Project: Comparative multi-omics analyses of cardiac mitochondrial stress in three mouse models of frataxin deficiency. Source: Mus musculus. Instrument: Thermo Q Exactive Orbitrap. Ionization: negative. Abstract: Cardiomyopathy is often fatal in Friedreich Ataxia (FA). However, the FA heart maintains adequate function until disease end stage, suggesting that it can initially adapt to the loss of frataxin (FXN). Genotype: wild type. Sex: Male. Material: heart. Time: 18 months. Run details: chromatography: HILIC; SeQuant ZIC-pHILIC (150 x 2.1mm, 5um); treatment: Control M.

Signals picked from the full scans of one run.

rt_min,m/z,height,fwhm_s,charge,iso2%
11.54,337.050,3.1e4,11,-,-
11.54,144.006,2.9e4,30,-,-
11.54,162.077,2.8e4,55,-,-
11.54,650.214,2.7e4,6,-,-
11.54,359.045,2.4e4,6,-,-
11.54,146.475,2.1e4,8,-,-
11.56,145.805,7.0e4,11,-,-
11.56,146.289,6.5e4,12,-,-
11.56,100.040,4.5e4,37,-,-
11.56,500.080,3.7e4,6,-,-
11.56,122.976,3.3e4,45,-,-
11.56,153.067,2.9e4,77,-,-
11.56,484.116,2.9e4,10,-,-
11.56,130.998,2.2e4,18,-,-
11.56,202.036,1.9e4,6,-,-
11.58,128.030,8.9e4,36,-,-
11.58,262.056,4.5e4,13,-,-
11.58,146.029,4.3e4,12,-,-
11.58,175.051,2.7e4,12,-,-
11.58,486.092,2.1e4,8,-,-
11.58,113.026,2.1e4,24,-,-
11.58,162.056,1.9e4,10,-,-
11.60,160.061,1.3e5,13,-,-
11.60,788.088,5.5e4,13,-,-
11.60,232.082,3.0e4,17,-,-
11.60,203.067,2.7e4,9,-,-
11.60,663.085,2.5e4,10,-,-
11.60,237.098,2.2e4,10,-,-
11.60,179.997,2.2e4,16,-,-
11.62,128.040,7.6e4,37,-,-
11.62,150.991,5.2e4,115,-,-
11.62,220.028,3.4e4,6,-,-
11.62,112.055,2.4e4,32,-,-
11.64,132.023,8.4e4,6,-,-
11.64,269.088,5.3e4,24,-,-
11.64,122.033,5.2e4,361,-,-
11.64,323.047,4.9e4,9,-,-
11.64,626.602,3.9e4,11,-,-
11.64,132.020,3.9e4,11,-,-
11.64,128.074,3.4e4,29,-,-
11.64,656.134,3.3e4,6,-,-
11.64,125.900,3.2e4,11,-,-
11.64,303.041,2.5e4,6,-,-
11.64,138.982,2.2e4,21,-,-
11.64,337.078,1.9e4,7,-,-
11.64,160.025,1.9e4,17,-,-
11.66,251.052,1.4e5,17,-,-
11.66,294.083,7.6e4,9,-,-
11.66,259.057,4.4e4,12,-,-
11.66,523.076,3.5e4,7,-,-
11.66,533.105,2.1e4,9,-,-
11.66,140.071,2.1e4,23,-,-
11.66,109.000,1.9e4,18,-,-
11.66,191.010,1.8e4,19,-,-
11.66,187.072,1.7e4,12,-,-
11.66,403.128,1.7e4,7,-,-
11.69,487.099,1.5e5,12,1,-
11.69,132.070,1.1e5,7,-,-
11.69,110.008,9.4e4,260,-,-
11.69,71.014,7.8e4,34,-,-
11.69,127.999,7.6e4,36,-,-
11.69,132.038,5.9e4,16,-,-
11.69,279.026,5.3e4,15,-,-
11.69,213.017,5.1e4,17,-,-
11.69,202.026,4.1e4,61,-,-
11.69,230.007,3.8e4,15,-,-
11.69,154.025,3.5e4,10,-,-
11.69,428.026,3.4e4,10,-,-
11.69,155.010,2.5e4,50,-,-
11.69,284.267,2.4e4,23,-,-
11.69,148.015,2.3e4,46,-,-
11.69,314.064,2.0e4,14,-,-
11.71,83.025,4.3e4,306,-,-
11.71,218.006,3.5e4,30,-,-
11.71,112.047,2.6e4,29,-,-
11.71,127.076,2.3e4,23,-,-
11.71,119.030,2.2e4,19,-,-
11.71,158.126,1.9e4,17,-,-
11.73,402.125,1.2e5,12,-,-
11.73,201.113,2.3e4,36,-,-
11.73,136.991,2.0e4,9,-,-
11.73,137.966,1.8e4,14,-,-
11.75,115.921,8.9e4,16,-,-
11.75,436.052,8.8e4,11,-,-
11.75,642.118,5.8e4,10,-,-
11.75,501.075,3.6e4,15,-,-
11.75,132.239,2.9e4,10,-,-
11.75,176.046,2.6e4,41,-,-
11.75,444.045,2.3e4,6,-,-
11.75,168.066,2.2e4,19,-,-
11.75,148.043,2.1e4,14,-,-
11.77,289.026,8.4e4,13,-,-
11.77,229.998,7.5e4,16,-,-
11.77,143.108,6.7e4,414,-,-
11.77,265.067,6.2e4,14,-,-
11.77,458.033,3.5e4,10,-,-
11.77,131.823,3.4e4,14,-,-
11.77,144.981,2.1e4,9,-,-
11.77,128.018,1.8e4,16,-,-
11.77,420.074,1.7e4,6,-,-
